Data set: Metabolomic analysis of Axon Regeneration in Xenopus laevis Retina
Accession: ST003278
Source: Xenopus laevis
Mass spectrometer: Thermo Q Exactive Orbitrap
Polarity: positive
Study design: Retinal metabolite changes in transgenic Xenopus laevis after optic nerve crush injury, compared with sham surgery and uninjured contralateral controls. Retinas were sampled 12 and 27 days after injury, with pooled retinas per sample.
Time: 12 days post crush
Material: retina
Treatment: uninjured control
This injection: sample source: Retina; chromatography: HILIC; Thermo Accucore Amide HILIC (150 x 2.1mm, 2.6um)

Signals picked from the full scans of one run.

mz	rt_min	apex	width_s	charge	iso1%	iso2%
313.1977	12.12	2.6e5	6	1	16	-
337.1456	12.12	2.6e5	7	1	23	-
106.0459	12.12	2.4e5	4	-	-	-
103.0950	12.12	2.4e5	4	-	-	-
263.0883	12.12	2.3e5	7	1	15	6
125.1073	12.12	2.3e5	5	1	6	-
255.1561	12.12	2.2e5	6	1	13	-
196.2056	12.12	2.1e5	6	1	12	-
300.3254	12.12	2.0e5	6	1	18	-
81.0453	12.12	2.0e5	4	-	-	-
331.2083	12.12	2.0e5	6	1	13	-
182.1900	12.12	1.9e5	6	1	12	-
100.1124	12.12	1.9e5	4	1	9	-
203.1751	12.12	1.9e5	6	1	13	-
208.0390	12.12	1.9e5	6	-	-	-
146.1173	12.12	1.8e5	6	1	8	-
353.1445	12.12	1.8e5	7	1	23	-
114.1108	12.12	1.6e5	4	-	-	-
90.0918	12.12	1.5e5	4	-	-	-
119.1179	12.12	1.5e5	6	-	-	-
85.0765	12.12	1.4e5	4	-	-	-
130.1589	12.12	1.4e5	6	1	8	-
308.2424	12.12	1.3e5	7	1	15	-
104.1071	12.16	2.0e6	3	-	-	-
74.0969	12.16	1.0e6	4	-	-	-
113.1074	12.16	9.4e5	5	-	-	-
217.1042	12.16	1.7e5	4	1	16	-
215.1250	12.16	1.3e5	6	1	12	-
74.0970	12.24	2.3e6	4	-	-	-
273.1666	12.24	3.8e5	3	1	12	-
217.1043	12.24	1.5e5	3	-	-	-
104.1072	12.28	1.3e6	7	-	-	-
284.3303	12.35	1.3e6	4	1	20	2
74.0969	12.35	6.6e5	4	-	-	-
144.9818	12.35	4.4e5	4	1	4	47
279.0925	12.35	3.7e5	4	-	-	-
332.3301	12.35	2.4e5	4	1	26	-
298.3096	12.35	1.9e5	4	1	21	-
304.2990	12.35	1.8e5	4	1	26	-
282.3147	12.35	1.6e5	4	1	19	-
104.1072	12.42	9.4e5	5	1	4	-
74.0970	12.42	5.2e5	6	-	-	-
102.0915	12.42	2.3e5	8	-	-	-
279.0925	12.42	2.2e5	4	-	-	-
104.1071	12.43	6.9e5	3	1	5	-
284.3304	12.47	1.9e6	4	1	20	2
105.0425	12.47	1.0e6	4	1	4	-
113.1074	12.47	6.6e5	4	1	7	-
86.0968	12.47	6.6e5	4	1	5	-
273.1665	12.47	5.3e5	4	1	11	-
279.0926	12.47	5.2e5	3	1	20	-
352.1815	12.47	4.0e5	4	1	23	-
332.3302	12.47	3.4e5	4	-	-	-
83.0608	12.47	2.7e5	4	-	-	-
298.3097	12.47	2.5e5	4	1	20	-
105.1105	12.47	2.4e5	4	-	-	-
324.1503	12.47	2.3e5	4	-	-	-
304.2990	12.47	2.2e5	4	1	22	-
282.3148	12.47	2.1e5	4	1	25	7
256.2992	12.47	2.1e5	4	1	22	-
217.1042	12.47	1.9e5	4	-	-	-
313.1976	12.47	1.8e5	4	1	13	-
263.0882	12.47	1.7e5	4	1	20	-
337.1455	12.47	1.6e5	4	1	22	-
102.1280	12.47	1.6e5	4	-	-	-
215.1249	12.47	1.5e5	4	-	-	-
255.1560	12.47	1.5e5	4	1	12	-
111.0918	12.47	1.4e5	4	-	-	-
88.1125	12.47	1.4e5	4	-	-	-
203.1750	12.47	1.3e5	4	1	11	-
105.0425	12.54	3.8e5	4	-	-	-
104.1071	12.57	8.8e5	6	1	1	-
83.0608	12.59	5.0e5	4	-	-	-
102.0916	12.61	1.4e6	4	-	-	-
86.0968	12.61	1.0e6	4	-	-	-
144.9819	12.61	4.0e5	7	-	-	-
79.9902	12.61	2.1e5	4	-	-	-
146.9800	12.61	1.8e5	7	1	5	-
105.1106	12.66	2.1e6	4	1	3	-
273.1667	12.66	1.6e6	4	1	12	-
88.1125	12.66	1.5e6	4	1	5	-
279.0928	12.66	1.3e6	4	1	20	2
332.3304	12.66	1.1e6	4	1	24	3
102.1280	12.66	1.1e6	4	1	6	-
352.1817	12.66	1.1e6	4	1	24	3
298.3098	12.66	8.9e5	4	1	20	-
256.2994	12.66	8.1e5	4	1	21	-
282.3150	12.66	7.8e5	4	1	18	-
304.2993	12.66	7.6e5	4	1	23	3
75.1004	12.66	7.5e5	4	-	-	-
324.1505	12.66	6.2e5	4	1	20	-
111.0919	12.66	6.1e5	4	-	-	-
263.0884	12.66	5.8e5	4	1	21	4
217.1043	12.66	5.4e5	4	1	10	-
95.0608	12.66	5.2e5	5	-	-	-
146.1174	12.66	4.9e5	4	1	9	-
300.3255	12.66	4.5e5	4	1	22	-
353.1447	12.66	4.2e5	4	1	31	-
313.1979	12.66	4.2e5	4	1	14	-
97.0764	12.66	3.9e5	4	-	-	-
103.0950	12.66	3.7e5	4	-	-	-
203.1751	12.66	3.7e5	4	1	10	-
87.1003	12.66	3.7e5	4	-	-	-
331.2084	12.66	3.4e5	4	1	18	-
255.1562	12.66	3.3e5	4	-	-	-
125.1074	12.66	3.2e5	4	-	-	-
277.1136	12.66	3.0e5	4	1	20	-
196.2057	12.66	2.9e5	4	1	15	-
215.1251	12.66	2.9e5	4	-	-	-
337.1457	12.66	2.9e5	4	1	26	-
100.1124	12.66	2.8e5	4	-	-	-
74.0719	12.66	2.8e5	4	-	-	-
261.1304	12.66	2.8e5	4	-	-	-
360.3617	12.66	2.6e5	4	1	29	-
106.0459	12.66	2.5e5	4	-	-	-
130.1590	12.66	2.5e5	4	1	8	-
81.0453	12.66	2.4e5	4	-	-	-
119.1180	12.66	2.4e5	4	-	-	-
182.1901	12.66	2.2e5	4	1	8	-
118.1227	12.66	2.1e5	4	-	-	-
308.2425	12.66	2.0e5	4	1	13	-
305.1564	12.66	1.9e5	4	1	11	-
132.1018	12.66	1.9e5	4	-	-	-
104.1054	12.66	1.9e5	7	-	-	-
167.1540	12.66	1.9e5	4	1	13	27
226.9511	12.66	1.8e5	4	-	-	-
114.1279	12.66	1.8e5	4	-	-	-
90.0918	12.66	1.8e5	5	-	-	-
202.1798	12.66	1.8e5	4	-	-	-
104.1050	12.66	1.7e5	5	-	-	-
123.0792	12.66	1.7e5	4	-	-	-
222.1696	12.66	1.6e5	4	1	9	-
155.1442	12.66	1.6e5	7	-	-	-
127.1230	12.66	1.6e5	4	-	-	-
296.2426	12.66	1.5e5	4	1	17	-
296.2941	12.66	1.5e5	7	1	20	-
116.1071	12.66	1.4e5	5	-	-	-
493.3127	12.66	1.4e5	4	1	28	-
250.2008	12.66	1.4e5	4	1	13	-
346.3096	12.66	1.3e5	7	1	27	-
576.4096	12.66	1.3e5	4	1	31	-
74.0970	12.73	9.2e5	6	-	-	-
86.0969	12.78	2.4e6	4	1	4	-
113.1074	12.78	1.9e6	4	1	8	-
279.0927	12.78	1.7e6	4	1	17	-
352.1816	12.78	1.6e6	4	1	20	-
273.1665	12.78	1.3e6	4	1	13	-
83.0609	12.78	1.1e6	3	-	-	-
332.3303	12.78	9.9e5	4	1	23	2
324.1504	12.78	8.4e5	4	1	22	-
105.1106	12.78	7.8e5	4	1	4	-
298.3097	12.78	7.1e5	4	1	21	-
304.2991	12.78	6.8e5	4	1	23	-
102.1280	12.78	5.6e5	4	1	5	-
88.1125	12.78	5.5e5	4	1	6	-
256.2992	12.78	5.5e5	4	1	22	-
282.3148	12.78	5.2e5	4	1	25	9
263.0883	12.78	5.0e5	4	1	20	-
79.9902	12.78	4.8e5	4	-	-	-
217.1042	12.78	4.6e5	4	-	-	-
337.1455	12.78	4.6e5	4	-	-	-
203.1750	12.78	4.1e5	4	1	13	-
331.2083	12.78	3.6e5	4	1	17	-
111.0918	12.78	3.6e5	4	-	-	-
353.1445	12.78	3.6e5	4	1	26	-
75.1003	12.78	3.5e5	4	-	-	-
313.1977	12.78	3.5e5	4	-	-	-
215.1250	12.78	3.4e5	4	-	-	-
300.3253	12.78	3.3e5	4	1	19	-
146.1173	12.78	3.2e5	4	-	-	-
360.3615	12.78	2.8e5	4	1	14	-
255.1560	12.78	2.7e5	4	1	15	-
296.2424	12.78	2.6e5	4	-	-	-
196.2056	12.78	2.5e5	4	-	-	-
277.1134	12.78	2.5e5	4	1	20	-
261.1303	12.78	2.4e5	4	-	-	-
125.1073	12.78	2.3e5	4	-	-	-
250.2008	12.78	2.3e5	4	-	-	-
182.1900	12.78	2.2e5	4	1	12	-
119.1179	12.78	2.1e5	4	-	-	-
308.2424	12.78	2.1e5	4	-	-	-
240.1800	12.78	2.0e5	4	-	-	-
118.1227	12.78	2.0e5	4	-	-	-
222.1695	12.78	1.9e5	4	-	-	-
130.1589	12.78	1.8e5	4	1	12	-
296.2941	12.78	1.7e5	4	-	-	-
305.1563	12.78	1.6e5	4	-	-	-
132.1018	12.78	1.6e5	4	-	-	-
268.2112	12.78	1.6e5	4	-	-	-
336.2735	12.78	1.5e5	4	-	-	-
87.0921	12.78	1.5e5	3	-	-	-
251.1847	12.78	1.5e5	4	-	-	-
202.1797	12.78	1.5e5	4	-	-	-
278.2319	12.78	1.4e5	4	-	-	-
167.1540	12.78	1.4e5	4	-	-	-
620.4355	12.78	1.4e5	4	1	25	-
576.4093	12.78	1.3e5	4	1	42	-
352.1816	12.87	2.5e6	4	1	22	2
273.1666	12.87	2.1e6	4	1	13	-
113.1074	12.87	2.0e6	4	1	8	-
332.3303	12.87	1.7e6	4	1	23	3
298.3098	12.87	1.6e6	4	1	18	-
324.1504	12.87	1.3e6	4	1	22	-
304.2992	12.87	1.2e6	4	1	22	-
282.3149	12.87	1.2e6	4	1	19	7
256.2993	12.87	1.1e6	4	1	17	-
263.0883	12.87	1.0e6	4	1	19	5
144.9819	12.87	8.8e5	4	1	5	48
146.1173	12.87	8.5e5	4	1	8	-
217.1043	12.87	7.6e5	4	1	10	-
353.1445	12.87	7.1e5	4	1	28	-
300.3254	12.87	6.8e5	4	1	18	-
203.1751	12.87	6.0e5	4	1	8	-
331.2083	12.87	5.9e5	4	1	15	-
337.1456	12.87	5.8e5	4	1	21	-
277.1135	12.87	5.5e5	4	1	18	-
313.1978	12.87	5.3e5	4	1	16	-
215.1250	12.87	4.8e5	4	1	10	-
196.2057	12.87	4.4e5	4	1	13	-
360.3616	12.87	4.1e5	4	1	27	-
261.1303	12.87	4.0e5	4	-	-	-
255.1561	12.87	3.9e5	4	-	-	-
125.1073	12.87	3.6e5	4	1	8	-
155.1442	12.87	3.4e5	4	-	-	-
182.1901	12.87	3.1e5	4	1	16	-
296.2425	12.87	3.1e5	4	1	16	-
296.2941	12.87	3.1e5	4	1	25	-
167.1540	12.87	3.0e5	4	1	10	26
305.1564	12.87	3.0e5	4	1	16	-
132.1018	12.87	3.0e5	4	-	-	-
118.1227	12.87	3.0e5	4	-	-	-
130.1589	12.87	2.9e5	4	1	9	-
111.0918	12.87	2.9e5	4	-	-	-
308.2424	12.87	2.8e5	4	1	16	-
251.1848	12.87	2.8e5	4	-	-	-
119.1179	12.87	2.8e5	4	-	-	-
240.1800	12.87	2.6e5	4	1	8	-
346.3097	12.87	2.4e5	4	1	26	-
202.1798	12.87	2.3e5	4	-	-	-
222.1696	12.87	2.2e5	4	-	-	-
268.2112	12.87	2.2e5	4	-	-	-
250.2008	12.87	2.0e5	4	1	14	-
226.9510	12.87	1.9e5	4	-	-	-
371.0914	12.87	1.8e5	4	1	27	-
336.2736	12.87	1.8e5	5	1	20	-
349.1825	12.87	1.8e5	5	-	-	-
127.1229	12.87	1.7e5	4	-	-	-
620.4355	12.87	1.7e5	4	1	38	-
318.2915	12.87	1.7e5	4	1	19	44
300.2010	12.87	1.6e5	4	-	-	-
116.1071	12.87	1.6e5	4	-	-	-
576.4093	12.87	1.6e5	4	1	45	-
193.1333	12.87	1.6e5	4	-	-	-
139.1228	12.87	1.6e5	4	-	-	-
173.0782	12.87	1.6e5	4	-	-	-
302.2836	12.87	1.5e5	4	1	22	-
271.1510	12.87	1.5e5	4	-	-	-
344.2271	12.87	1.5e5	4	-	-	-
330.3147	12.87	1.5e5	4	1	22	-
312.2889	12.87	1.5e5	4	1	18	-
387.0863	12.87	1.4e5	4	1	21	-
532.3832	12.87	1.4e5	4	1	35	-
212.1489	12.87	1.4e5	4	-	-	-
493.3125	12.87	1.4e5	4	1	29	-
280.2993	12.87	1.3e5	4	1	23	-
74.0970	12.91	1.2e6	4	-	-	-
279.0928	12.96	9.7e5	4	-	-	-
105.0426	12.96	9.3e5	4	1	4	-
273.1667	12.96	7.3e5	4	1	12	-
332.3305	12.96	6.5e5	4	1	23	3
298.3099	12.96	5.5e5	4	1	20	-
105.1106	12.96	4.9e5	4	1	3	-
282.3150	12.96	4.5e5	4	1	18	6
304.2993	12.96	4.2e5	4	1	25	-
256.2994	12.96	4.2e5	4	1	17	-
88.1125	12.96	3.9e5	4	1	6	-
263.0884	12.96	3.8e5	4	1	20	5
146.1174	12.96	3.5e5	4	1	8	-
217.1043	12.96	2.8e5	4	1	10	-
102.1280	12.96	2.6e5	4	1	6	-
203.1751	12.96	2.6e5	4	1	10	-
300.3255	12.96	2.4e5	4	1	19	-
215.1251	12.96	2.4e5	4	1	9	-
337.1457	12.96	2.0e5	4	-	-	-
331.2084	12.96	2.0e5	4	1	15	-
277.1135	12.96	2.0e5	4	-	-	-
313.1978	12.96	1.9e5	4	1	14	-
261.1304	12.96	1.5e5	4	-	-	-
360.3617	12.96	1.5e5	4	-	-	-
125.1073	12.96	1.5e5	4	-	-	-
111.0919	12.96	1.5e5	4	1	6	-
132.1018	12.96	1.4e5	4	-	-	-
155.1443	12.96	1.4e5	4	-	-	-
104.1071	12.99	2.0e6	8	-	-	-
105.0425	13.05	2.2e6	4	1	7	-
86.0969	13.05	1.6e6	4	-	-	-
102.0916	13.05	1.4e6	4	1	15	2
337.1456	13.05	1.8e5	6	1	23	-
105.1106	13.08	1.4e6	4	1	2	-
88.1125	13.08	1.3e6	4	1	5	-
113.1075	13.08	1.1e6	5	1	5	-
352.1817	13.08	1.0e6	6	1	25	3
332.3304	13.08	9.2e5	6	1	24	2
273.1666	13.08	8.3e5	6	1	11	-
83.0609	13.08	7.1e5	4	1	6	-
298.3098	13.08	7.0e5	6	1	21	-
102.1280	13.08	7.0e5	5	1	7	-
304.2992	13.08	5.9e5	6	1	19	-
282.3150	13.08	5.8e5	6	1	21	6
324.1505	13.08	5.5e5	6	1	21	-
256.2993	13.08	5.4e5	6	1	17	-
263.0884	13.08	4.9e5	6	1	19	4
146.1173	13.08	3.6e5	6	-	-	-
353.1446	13.08	3.6e5	6	1	26	5
79.9902	13.08	3.3e5	5	-	-	-
300.3255	13.08	3.2e5	6	1	21	-
87.1003	13.08	2.9e5	4	-	-	-
95.0608	13.08	2.7e5	4	-	-	-
277.1135	13.08	2.7e5	6	1	17	-
217.1043	13.08	2.6e5	6	1	10	-
111.0918	13.08	2.4e5	5	-	-	-
331.2083	13.08	2.3e5	6	1	12	-
360.3616	13.08	2.1e5	6	1	32	-
313.1978	13.08	2.0e5	6	1	18	-
280.0961	13.08	2.0e5	6	-	-	-
296.2942	13.08	1.7e5	6	1	19	-
97.0764	13.08	1.6e5	4	-	-	-
196.2057	13.08	1.6e5	6	1	14	-
130.1590	13.08	1.5e5	5	-	-	-
132.1018	13.08	1.5e5	6	-	-	-
167.1540	13.08	1.4e5	6	-	-	-
100.1124	13.08	1.4e5	4	-	-	-
261.1303	13.08	1.4e5	6	1	11	-
118.1227	13.08	1.3e5	6	-	-	-
125.1073	13.08	1.3e5	6	-	-	-
74.0970	13.12	1.4e6	4	-	-	-
86.0969	13.20	4.2e5	4	-	-	-
86.0968	13.27	5.6e5	4	-	-	-
102.0916	13.27	4.3e5	4	-	-	-
144.9819	13.31	2.9e5	4	-	-	-
102.0916	13.32	7.0e5	7	-	-	-
88.1125	13.36	1.3e6	4	-	-	-
113.1075	13.36	9.4e5	3	-	-	-
282.3150	13.39	2.5e6	4	1	17	5
102.1280	13.39	2.4e6	4	1	7	3
263.0884	13.39	2.4e6	4	1	19	3
304.2993	13.39	2.4e6	4	1	20	2
146.1174	13.39	2.3e6	4	1	8	3
256.2994	13.39	2.1e6	4	1	18	-
324.1506	13.39	1.9e6	4	1	21	2
353.1447	13.39	1.7e6	4	1	27	3
83.0609	13.39	1.6e6	4	1	4	-
300.3255	13.39	1.4e6	4	1	19	-
132.1018	13.39	1.1e6	4	1	8	6
277.1136	13.39	1.1e6	4	1	23	-
144.9819	13.39	1.1e6	5	1	3	49
203.1751	13.39	1.1e6	4	1	9	-
217.1044	13.39	1.1e6	4	1	8	-
155.1443	13.39	8.6e5	4	1	1	-
337.1457	13.39	8.5e5	4	1	18	-
360.3617	13.39	8.0e5	4	1	28	-
331.2084	13.39	7.9e5	4	1	16	-
111.0919	13.39	7.7e5	4	-	-	-
118.1228	13.39	7.5e5	4	1	6	-
103.0950	13.39	7.4e5	4	1	15	-
296.2943	13.39	7.3e5	4	1	23	-
167.1541	13.39	7.3e5	4	1	10	23
79.9903	13.39	7.1e5	4	-	-	-
313.1979	13.39	6.8e5	4	1	16	-
125.1074	13.39	6.2e5	4	1	8	-
215.1251	13.39	6.1e5	4	1	9	-
130.1590	13.39	6.1e5	4	1	7	-
279.0835	13.39	5.7e5	4	1	21	10
261.1305	13.39	5.4e5	4	1	12	-
196.2057	13.39	5.1e5	4	1	18	-
305.1565	13.39	5.0e5	4	1	19	-
346.3098	13.39	5.0e5	4	1	20	-
95.0608	13.39	5.0e5	4	-	-	-
116.1071	13.39	4.9e5	4	-	-	-
127.1230	13.39	4.6e5	4	-	-	-
100.1124	13.39	4.4e5	4	-	-	-
119.1180	13.39	4.3e5	4	-	-	-
97.0764	13.39	4.2e5	4	-	-	-
182.1901	13.39	4.2e5	4	1	3	-
296.2426	13.39	4.0e5	4	1	16	-
312.2891	13.39	3.8e5	4	1	15	-
240.1801	13.39	3.8e5	4	1	10	-
371.0916	13.39	3.7e5	4	1	29	10
255.1562	13.39	3.5e5	4	1	12	-
330.3149	13.39	3.5e5	4	1	22	-
114.1279	13.39	3.4e5	4	-	-	-
202.1798	13.39	3.3e5	4	-	-	-
349.1826	13.39	3.3e5	4	-	-	-
270.2786	13.39	3.3e5	4	1	12	-
139.1228	13.39	3.2e5	4	-	-	-
153.1384	13.39	3.2e5	4	-	-	-
620.4358	13.39	3.1e5	4	1	37	-
123.0792	13.39	3.1e5	4	-	-	-
81.0453	13.39	3.1e5	4	-	-	-
387.0864	13.39	3.0e5	4	1	25	14
